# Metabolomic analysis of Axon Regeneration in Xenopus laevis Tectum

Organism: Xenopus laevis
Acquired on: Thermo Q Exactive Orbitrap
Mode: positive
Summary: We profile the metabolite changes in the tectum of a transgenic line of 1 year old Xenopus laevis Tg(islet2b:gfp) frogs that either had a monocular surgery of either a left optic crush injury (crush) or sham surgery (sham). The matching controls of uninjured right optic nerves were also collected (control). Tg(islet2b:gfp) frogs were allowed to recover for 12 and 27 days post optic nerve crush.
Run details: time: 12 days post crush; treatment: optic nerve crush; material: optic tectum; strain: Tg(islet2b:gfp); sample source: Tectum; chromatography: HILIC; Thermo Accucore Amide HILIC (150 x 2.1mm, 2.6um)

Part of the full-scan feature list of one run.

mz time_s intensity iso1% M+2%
522.3177 163 2.1e5 - -
272.2939 163 2.1e5 - -
548.3626 163 1.9e5 - -
114.1277 163 1.9e5 - -
444.3306 163 1.9e5 - -
742.4479 163 1.9e5 49 -
812.5189 163 1.8e5 - -
228.2316 163 1.8e5 - -
312.2888 163 1.8e5 - -
87.1643 163 1.8e5 - -
220.2055 163 1.8e5 - -
837.5226 163 1.7e5 - -
338.2599 163 1.7e5 - -
310.2213 163 1.6e5 - -
270.2783 163 1.6e5 - -
208.1174 163 1.6e5 - -
493.3120 163 1.5e5 - -
893.4682 163 1.5e5 - -
239.1482 163 1.5e5 - -
378.2415 163 1.5e5 - -
512.4142 163 1.5e5 - -
82.2725 163 1.4e5 - -
283.1743 163 1.3e5 - -
92.0563 163 1.3e5 - -
200.0538 164 4.5e5 - -
423.2738 164 3.8e5 65 -
273.0836 164 3.0e5 - -
236.1499 164 2.2e5 - -
210.1345 164 2.1e5 - -
288.2888 164 1.4e5 - -
362.3041 170 1.5e6 - -
300.3252 170 1.2e6 18 -
113.1074 170 1.2e6 - -
100.1123 170 1.2e6 8 -
146.1172 170 9.9e5 - -
79.9902 170 9.1e5 - -
88.1125 170 8.2e5 - -
282.3148 170 5.9e5 - -
263.0881 170 5.6e5 23 -
167.1539 170 5.6e5 - -
305.1561 170 5.6e5 16 -
105.1105 170 5.4e5 - -
228.2680 170 5.2e5 - -
261.1301 170 4.7e5 - -
849.4430 170 4.1e5 43 -
409.1823 170 3.9e5 - -
349.3283 170 3.9e5 - -
365.1562 170 3.9e5 - -
95.0607 170 3.8e5 - -
453.2083 170 3.8e5 - -
349.1822 170 3.7e5 14 -
118.0863 170 3.6e5 - -
330.3145 170 3.3e5 - -
497.2345 170 3.3e5 22 -
362.3680 170 3.1e5 - -
805.4172 170 3.1e5 - -
273.1664 170 2.9e5 13 -
361.2919 170 2.9e5 - -
761.3913 170 2.8e5 29 -
585.2865 170 2.7e5 - -
320.2939 170 2.7e5 - -
629.3127 170 2.6e5 - -
344.2939 170 2.6e5 - -
321.1300 170 2.6e5 - -
277.1133 170 2.5e5 - -
388.3925 170 2.4e5 31 -
132.1017 170 2.2e5 - -
312.3615 170 2.1e5 - -
893.4689 170 2.1e5 45 -
312.2887 170 2.1e5 - -
270.2784 170 2.0e5 - -
553.3122 170 2.0e5 - -
597.3382 170 1.9e5 - -
296.2940 170 1.8e5 - -
319.2946 170 1.8e5 - -
641.3643 170 1.7e5 - -
277.1042 170 1.5e5 - -
340.3927 170 1.4e5 - -
319.2816 170 1.4e5 - -
288.2888 170 1.3e5 - -
391.3387 170 1.3e5 - -
685.3908 170 1.3e5 - -
389.3230 170 1.3e5 - -
313.1976 170 1.3e5 - -
159.0274 171 4.4e5 - -
200.0538 171 2.0e5 - -
234.2040 171 1.4e5 - -
136.0615 172 8.9e5 - -
279.0925 172 7.4e5 20 -
217.1041 172 4.1e5 - -
175.0013 172 3.8e5 - -
205.0789 172 2.5e5 - -
481.2605 172 2.0e5 - -
182.1032 173 1.7e6 6 -
872.5398 173 1.5e6 - -
318.2912 173 7.8e5 - -
125.1072 173 5.5e5 - -
445.2868 173 4.8e5 48 -
114.0662 173 4.3e5 - -
141.1383 173 4.1e5 - -
196.2055 173 3.7e5 - -
102.1279 173 3.3e5 - -
123.0790 173 3.1e5 - -
284.2059 173 3.1e5 - -
286.3096 173 2.9e5 - -
314.3044 173 2.8e5 - -
272.1847 173 2.6e5 - -
437.2345 173 2.6e5 - -
328.2319 173 2.5e5 - -
299.3048 173 2.4e5 18 -
308.2422 173 2.3e5 - -
111.0917 173 2.3e5 - -
313.3202 173 2.2e5 - -
258.2784 173 2.2e5 17 -
271.2736 173 2.0e5 - -
285.2892 173 1.8e5 27 -
212.1487 173 1.8e5 - -
236.1500 173 1.7e5 - -
525.2865 173 1.7e5 - -
195.0984 173 1.7e5 - -
877.4950 173 1.6e5 53 -
208.1174 173 1.6e5 - -
195.1222 173 1.4e5 - -
874.5456 174 1.6e5 - -
166.0720 178 1.4e5 - -
95.0607 183 1.7e6 - -
182.1900 183 1.7e6 10 -
305.1563 183 1.7e6 - -
564.3576 183 1.7e6 21 -
167.1540 183 1.6e6 - -
159.0275 183 1.6e6 - -
520.3315 183 1.6e6 28 -
228.2317 183 1.5e6 12 -
217.1042 183 1.5e6 - -
228.2681 183 1.5e6 15 -
352.1815 183 1.5e6 28 -
282.3149 183 1.4e6 20 19
118.0863 183 1.4e6 - -
261.1303 183 1.4e6 - -
81.0452 183 1.4e6 - -
318.2784 183 1.3e6 19 -
740.4620 183 1.3e6 48 8
608.3837 183 1.3e6 38 -
139.1227 183 1.2e6 - -
263.0883 183 1.2e6 19 -
696.4360 183 1.2e6 43 -
652.4099 183 1.2e6 36 -
316.2111 183 1.1e6 21 -
123.0791 183 1.1e6 - -
337.2397 183 1.1e6 15 -
196.2056 183 1.1e6 - -
273.1666 183 1.1e6 - -
119.0854 183 1.1e6 - -
314.3045 183 1.0e6 20 -
230.2474 183 1.0e6 16 -
69.0454 183 1.0e6 - -
175.0014 183 1.0e6 - -
353.1444 183 9.8e5 23 -
349.1824 183 9.8e5 - -
324.1503 183 9.3e5 23 -
236.1501 183 9.2e5 - -
937.4960 183 9.1e5 35 -
111.0918 183 9.1e5 - -
299.3050 183 8.9e5 15 -
138.0489 183 8.9e5 - -
91.0545 183 8.8e5 11 -
258.2785 183 8.6e5 16 -
365.1564 183 8.2e5 - -
313.3204 183 8.2e5 21 -
532.3831 183 7.9e5 30 -
242.2837 183 7.7e5 14 -
271.2737 183 7.6e5 - -
286.3097 183 7.6e5 20 -
205.0791 183 7.6e5 - -
453.2085 183 7.4e5 - -
166.0721 183 7.3e5 - -
118.1227 183 7.2e5 - -
376.3564 183 7.0e5 29 -
328.2322 183 6.8e5 - -
541.2608 183 6.8e5 - -
272.2577 183 6.8e5 22 -
326.3773 183 6.7e5 29 -
390.3356 183 6.5e5 - -
195.1488 183 6.5e5 - -
97.0763 183 6.5e5 - -
330.3147 183 6.3e5 21 -
893.4697 183 6.2e5 41 -
321.1302 183 6.2e5 - -
497.2346 183 5.8e5 - -
849.4439 183 5.7e5 - -
388.3200 183 5.6e5 27 -
312.2888 183 5.6e5 - -
240.1800 183 5.6e5 - -
270.2785 183 5.3e5 - -
212.1488 183 5.3e5 - -
388.3928 183 5.2e5 27 -
210.1347 183 5.0e5 - -
277.1134 183 5.0e5 - -
921.5217 183 4.9e5 48 -
366.2913 183 4.9e5 - -
208.1175 183 4.8e5 - -
127.1229 183 4.7e5 - -
270.3148 183 4.6e5 - -
372.2582 183 4.6e5 - -
708.4876 183 4.6e5 32 -
124.0869 183 4.5e5 - -
312.3616 183 4.5e5 - -
155.1176 183 4.5e5 - -
981.5217 183 4.4e5 70 -
203.1751 183 4.4e5 - -
195.1224 183 4.3e5 - -
195.0985 183 4.3e5 - -
215.1250 183 4.2e5 - -
308.2424 183 4.1e5 - -
585.2869 183 4.0e5 - -
313.1978 183 4.0e5 - -
153.1384 183 4.0e5 - -
877.4954 183 4.0e5 52 -
272.0997 183 3.9e5 - -
338.2600 183 3.8e5 - -
116.1071 183 3.8e5 - -
251.1847 183 3.7e5 - -
178.1587 183 3.6e5 - -
277.1043 183 3.6e5 - -
833.4700 183 3.6e5 36 -
597.3386 183 3.5e5 - -
525.2869 183 3.5e5 - -
180.0586 183 3.5e5 - -
222.1695 183 3.5e5 - -
193.1333 183 3.4e5 - -
296.2939 183 3.4e5 - -
133.0759 183 3.4e5 - -
761.3917 183 3.4e5 - -
493.3122 183 3.3e5 - -
654.3964 183 3.3e5 - -
629.3131 183 3.2e5 - -
369.3827 183 3.2e5 - -
673.3393 183 3.1e5 - -
239.1484 183 3.1e5 - -
220.2056 183 3.0e5 - -
789.4435 183 2.9e5 - -
444.3309 183 2.9e5 - -
91.0536 183 2.9e5 - -
334.2730 183 2.7e5 - -
200.2369 183 2.7e5 - -
250.2008 183 2.7e5 - -
522.3180 183 2.6e5 - -
326.2165 183 2.6e5 - -
371.0914 183 2.5e5 - -
562.3419 183 2.4e5 53 -
82.0531 183 2.4e5 - -
698.4223 183 2.4e5 62 -
685.3905 183 2.4e5 - -
97.0400 183 2.3e5 - -
302.2836 183 2.3e5 - -
158.1537 183 2.3e5 - -
198.0974 183 2.2e5 - -
408.2441 183 2.2e5 - -
138.0426 183 2.1e5 - -
416.2844 183 2.1e5 - -
537.3385 183 2.1e5 - -
234.1847 183 2.0e5 - -
244.2266 183 2.0e5 - -
581.3647 183 2.0e5 - -
333.3283 183 2.0e5 - -
90.0917 183 1.9e5 - -
303.1408 183 1.9e5 - -
657.3649 183 1.9e5 - -
404.3146 183 1.9e5 - -
214.2524 183 1.9e5 - -
481.3157 183 1.9e5 - -
701.3917 183 1.8e5 - -
119.0841 183 1.8e5 - -
460.3105 183 1.8e5 - -
276.2681 183 1.7e5 - -
599.3885 183 1.7e5 - -
635.3659 183 1.7e5 60 -
745.4171 183 1.6e5 - -
132.0030 183 1.6e5 - -
368.2883 183 1.6e5 - -
477.7648 183 1.5e5 - -
742.4484 183 1.5e5 - -
460.2752 183 1.5e5 - -
252.1435 183 1.5e5 - -
944.5965 183 1.4e5 - -
242.2472 183 1.4e5 - -
392.3511 183 1.4e5 - -
856.5452 183 1.3e5 - -
141.1384 184 1.8e6 9 -
445.2870 184 1.7e6 44 -
87.0921 184 1.3e6 - -
620.4353 184 9.9e5 24 -
576.4092 184 9.7e5 25 -
285.2894 184 9.6e5 14 -
250.1041 184 8.8e5 - -
393.2084 184 8.6e5 - -
511.3262 184 8.2e5 43 -
409.1824 184 8.0e5 - -
423.2739 184 7.5e5 44 -
664.4614 184 7.4e5 29 -
368.4242 184 7.0e5 - -
200.0539 184 6.8e5 - -
437.2347 184 6.7e5 - -
488.3569 184 6.2e5 32 -
481.2607 184 5.7e5 - -
344.2940 184 5.7e5 - -
805.4177 184 5.5e5 - -
376.2837 184 5.4e5 - -
364.3200 184 5.2e5 21 -
610.3704 184 5.0e5 28 27
272.2941 184 4.8e5 - -
566.3441 184 4.8e5 - -
337.1456 184 4.4e5 - -
115.1231 184 4.0e5 - -
378.1970 184 3.7e5 - -
288.2890 184 3.6e5 - -
296.2425 184 3.6e5 - -
336.2734 184 3.6e5 - -
569.3132 184 3.5e5 - -
752.5137 184 3.5e5 34 -
316.3202 184 3.4e5 - -
268.2111 184 3.4e5 - -
641.3649 184 3.2e5 - -
553.3125 184 3.1e5 - -
273.0838 184 3.1e5 - -
192.1744 184 3.1e5 - -
155.1540 184 3.0e5 - -
334.2863 184 2.8e5 - -
71.0820 184 2.7e5 - -
331.2082 184 2.6e5 - -
212.2005 184 2.6e5 - -
243.1486 184 2.5e5 - -
613.3393 184 2.5e5 - -
190.1587 184 2.4e5 - -
965.5474 184 2.4e5 - -
796.5400 184 2.3e5 - -
340.3929 184 2.3e5 - -
165.1383 184 2.3e5 - -
540.3290 184 2.2e5 - -
518.3161 184 2.2e5 - -
229.1330 184 2.0e5 - -
606.3681 184 2.0e5 - -
474.2902 184 1.7e5 - -
508.3326 184 1.7e5 - -
101.8395 184 1.7e5 - -
340.2571 184 1.6e5 - -
96.9478 184 1.5e5 - -
503.3286 184 1.5e5 - -
138.0660 184 1.4e5 - -
378.2993 184 1.4e5 - -
792.5518 184 1.4e5 - -
900.5707 184 1.4e5 - -
199.1226 184 1.3e5 - -
625.3904 184 1.3e5 - -
279.0925 195 1.6e6 - -
960.5917 195 1.5e6 52 14
511.3260 195 1.4e6 54 -
182.1032 195 1.4e6 - -
916.5657 195 1.2e6 47 12
780.5516 195 1.1e6 45 -
489.3128 195 9.6e5 37 -
305.3022 195 8.9e5 10 -
141.1382 195 8.6e5 7 -
130.1588 195 8.6e5 - -
872.5396 195 8.4e5 40 15
782.5678 195 7.7e5 51 10
154.0719 195 7.4e5 - -
114.0662 195 6.3e5 - -
113.1073 195 6.3e5 - -
730.5359 195 6.2e5 - -
272.1847 195 6.2e5 - -
348.3249 195 5.7e5 21 -
348.2092 195 5.7e5 24 -
476.3051 195 5.3e5 - -
299.3047 195 5.0e5 17 -
300.2007 195 5.0e5 - -
467.2998 195 5.0e5 33 -
804.5513 195 4.7e5 44 -
828.5138 195 4.6e5 41 -
362.3041 195 4.6e5 - -
87.0920 195 4.5e5 - -
784.4878 195 4.3e5 - -
759.5707 195 4.1e5 - -
832.5824 195 3.6e5 64 -
146.1172 195 3.3e5 - -
652.4095 195 3.2e5 31 -
740.4615 195 3.0e5 36 -
263.0881 195 2.9e5 - -
282.3147 195 2.9e5 - -
762.5894 195 2.7e5 - -
320.2883 195 2.5e5 - -
318.2782 195 2.4e5 - -
258.2784 195 2.3e5 21 -
308.2421 195 2.2e5 - -
786.5987 195 2.2e5 - -
111.0917 195 2.2e5 - -
445.2867 195 2.1e5 45 -
809.5875 195 2.0e5 61 -
228.2316 195 2.0e5 - -
196.2055 195 2.0e5 - -
